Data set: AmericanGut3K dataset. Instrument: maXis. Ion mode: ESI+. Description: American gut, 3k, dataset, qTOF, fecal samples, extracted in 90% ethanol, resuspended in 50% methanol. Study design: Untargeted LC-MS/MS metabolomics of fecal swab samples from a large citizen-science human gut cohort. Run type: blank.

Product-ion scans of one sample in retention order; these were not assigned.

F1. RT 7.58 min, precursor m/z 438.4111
98.9834 41
116.9930 5
119.0822 7
162.1269 6
170.1018 6
175.1341 5
192.9073 5
239.1450 6
240.9034 7
267.1316 4
307.2164 4
317.6993 12
319.1884 4
422.3789 4
436.2340 4
436.3210 4
436.3879 41
438.4126 100

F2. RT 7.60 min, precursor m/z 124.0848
83.0581 6
124.0854 100

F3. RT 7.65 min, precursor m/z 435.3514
98.9817 100
116.9933 5
121.0277 4
123.1109 5
180.9818 4
289.1238 5
427.7032 6

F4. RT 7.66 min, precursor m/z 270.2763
137.1303 5
196.1299 9
270.2762 100

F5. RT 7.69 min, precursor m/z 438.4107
80.9714 7
85.0984 6
98.9819 30
107.0517 7
162.1261 8
163.1312 5
189.1468 7
190.1494 7
227.1656 5
230.1796 6
240.8814 8
245.1042 7
267.2845 5
345.2761 4
379.2119 4
381.3041 5
436.3937 28
438.4071 100

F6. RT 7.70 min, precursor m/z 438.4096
98.9810 57
149.1351 7
150.1262 6
162.1293 13
163.1250 6
233.9669 6
240.1675 5
252.2455 5
266.1011 5
268.1744 5
281.2030 5
301.0996 6
323.6514 8
390.8027 5
422.3724 5
436.3929 16
436.5134 8
438.4110 100

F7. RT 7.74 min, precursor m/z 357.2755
75.0268 9
77.0027 9
107.0540 10
117.0709 12
119.0779 7
123.1158 11
133.1008 11
137.1299 9
156.1378 11
179.0753 7
201.1784 14
243.2109 9
247.1665 14
248.1646 16
314.2915 8
338.3347 9
355.2382 13
357.2769 100

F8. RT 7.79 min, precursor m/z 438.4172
98.9821 92
162.1244 29
174.0968 11
174.1302 8
227.1268 7
239.1471 14
244.1309 8
306.0614 14
366.1756 11
379.2050 9
394.2742 10
419.3466 8
436.3899 100

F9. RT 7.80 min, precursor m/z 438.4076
98.9836 39
100.9878 9
144.9763 4
162.1256 5
177.1452 3
183.1165 4
189.1469 4
197.9735 3
199.0578 5
266.1898 3
269.1567 4
282.2118 3
302.2932 4
356.2306 6
423.3269 4
436.2891 3
436.3962 27
438.4082 100

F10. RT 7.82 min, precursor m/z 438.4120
98.9829 30
104.8996 7
123.0438 7
150.1348 7
151.1307 6
157.1304 9
163.1321 5
229.1758 5
229.8834 11
268.1831 5
276.1292 5
293.0701 5
299.1335 5
343.0987 8
381.3306 7
436.3501 6
436.3907 16
438.4122 100

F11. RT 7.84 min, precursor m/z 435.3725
98.9042 4
98.9820 100
116.9919 5
180.9770 4
181.9862 5
267.1740 15
433.2284 4

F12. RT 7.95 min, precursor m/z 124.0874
106.9127 7
124.0874 100

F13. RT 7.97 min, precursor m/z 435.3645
98.9828 100
116.9910 6
267.1773 5
433.2841 9

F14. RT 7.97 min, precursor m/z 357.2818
94.8670 46
97.0127 67
118.0746 48
127.1121 57
147.1131 78
155.1099 44
161.1355 81
163.1479 89
205.1239 41
206.1598 64
240.2311 51
254.2806 52
262.1835 41
331.3026 54
334.3084 48
338.3432 100
355.2605 54
355.3173 64

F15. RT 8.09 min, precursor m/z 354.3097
75.0260 10
77.0023 31
99.0630 44
101.0413 17
111.0667 14
117.0703 18
121.0622 10
123.1136 8
127.0895 18
131.0881 32
159.1179 10
215.1815 15
253.2982 13
286.2651 10
295.2733 18
313.2921 27
331.2992 100
332.3073 39

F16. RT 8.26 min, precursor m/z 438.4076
98.9823 49
116.9917 3
162.1255 3
163.1354 3
169.1926 4
209.0937 3
268.1819 5
281.0837 2
281.1107 3
299.2421 2
343.3315 2
373.1164 3
376.1903 3
421.3171 3
423.2032 3
435.7800 3
436.3961 10
438.4082 100

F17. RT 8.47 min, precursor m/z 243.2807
85.0995 46
200.0825 19
227.0409 17
241.2583 14
243.2843 100

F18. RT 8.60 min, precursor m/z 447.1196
99.0763 9
120.0395 11
121.0637 12
137.0912 10
167.0359 8
193.1579 10
195.1288 10
225.0307 10
226.0432 8
239.1491 9
282.2209 9
299.0589 8
327.9848 9
341.0200 11
359.0250 38
436.0605 9
445.2379 100
445.3206 16

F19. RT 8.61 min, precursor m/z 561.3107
117.0956 9
166.1169 13
190.8995 22
227.0878 7
243.2891 8
245.0959 13
275.2831 9
282.2862 13
282.3280 10
283.2881 8
310.3078 16
381.2733 7
385.2513 11
463.2806 11
470.3288 10
502.2617 8
558.4026 8
559.3813 100

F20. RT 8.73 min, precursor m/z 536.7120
88.0514 14
99.0787 10
109.0961 11
137.1053 11
142.0266 14
157.1086 12
175.1323 18
195.1456 13
215.1462 10
255.2061 12
256.2641 23
266.0986 12
281.0575 10
282.2795 100
283.2807 25
299.3067 17
302.2011 11
355.0773 15

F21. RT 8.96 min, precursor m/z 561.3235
281.2895 13
282.2779 100
299.3030 12
309.3232 18
310.3097 95
311.3125 8
327.3388 12
447.2990 4
558.4169 5
559.3809 19
561.3198 18

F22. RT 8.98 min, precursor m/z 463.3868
82.9426 5
97.0951 6
98.9824 100
100.9887 5
149.1269 9
157.1214 8
162.1265 6
227.0163 5
267.1799 8
268.1788 7
268.9814 5
281.0440 5
297.0747 7
405.2168 5
411.3810 7
421.3462 6
461.2137 5
461.4764 8

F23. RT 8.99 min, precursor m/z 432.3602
98.9825 100
99.1129 4
116.9941 8
151.0746 5
165.0880 6
167.0704 16
168.0728 4
189.0855 4
190.9045 5
209.9113 4
250.1492 4
267.1634 4
430.2852 9
432.3574 5

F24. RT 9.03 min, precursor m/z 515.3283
98.9818 33
128.1563 67
137.1102 58
173.1148 69
178.8782 58
256.2643 100
268.8239 53
283.2577 42
331.2284 36
349.2353 40
359.2043 56
404.8134 67
419.2300 44
454.3368 58
512.3683 38
513.1608 36
513.3423 44
513.4532 36

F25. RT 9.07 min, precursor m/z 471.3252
98.9827 6
139.1457 8
176.0782 8
289.2135 6
353.1537 6
363.1762 8
390.0734 7
419.2131 6
425.3260 7
444.3166 10
466.1974 8
468.4247 27
468.4601 7
469.3037 7
471.3290 100

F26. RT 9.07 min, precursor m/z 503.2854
98.9820 10
149.0650 9
165.9242 8
199.1112 6
206.8747 7
269.9188 16
275.1708 8
286.8073 10
288.1706 7
291.2747 11
369.0406 9
416.7129 9
457.2658 18
500.4828 7
501.0069 6
501.3282 23
501.4811 13
503.2821 100

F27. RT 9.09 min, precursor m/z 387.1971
123.1189 7
147.0775 6
151.1179 9
177.0637 5
194.1977 9
223.0587 6
247.1709 9
257.0800 5
261.1378 7
261.2222 10
313.0602 6
331.1710 6
339.1273 7
339.2139 8
339.3405 5
341.1917 23
385.2590 30
387.1947 100

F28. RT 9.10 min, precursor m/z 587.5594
81.0319 48
133.1016 62
175.1307 47
233.1730 47
253.1951 47
268.2946 53
291.2375 65
359.3773 45
391.9871 47
432.3517 48
456.0140 78
475.1887 67
531.2532 48
548.5090 53
558.0189 83
570.8958 65
585.9779 100
586.0585 95

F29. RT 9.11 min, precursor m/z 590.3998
117.0910 5
247.8262 6
310.3057 6
587.5491 100
588.3859 4
588.5518 50
588.8889 6
590.4062 13

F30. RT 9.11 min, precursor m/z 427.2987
126.0882 5
165.0913 11
172.0318 5
173.0889 4
179.0725 7
181.1120 7
189.0851 5
191.1023 8
217.1021 5
221.1229 10
239.1926 5
277.1686 7
289.2225 6
407.3331 4
413.2434 7
425.2903 7
425.3393 4
427.2969 100
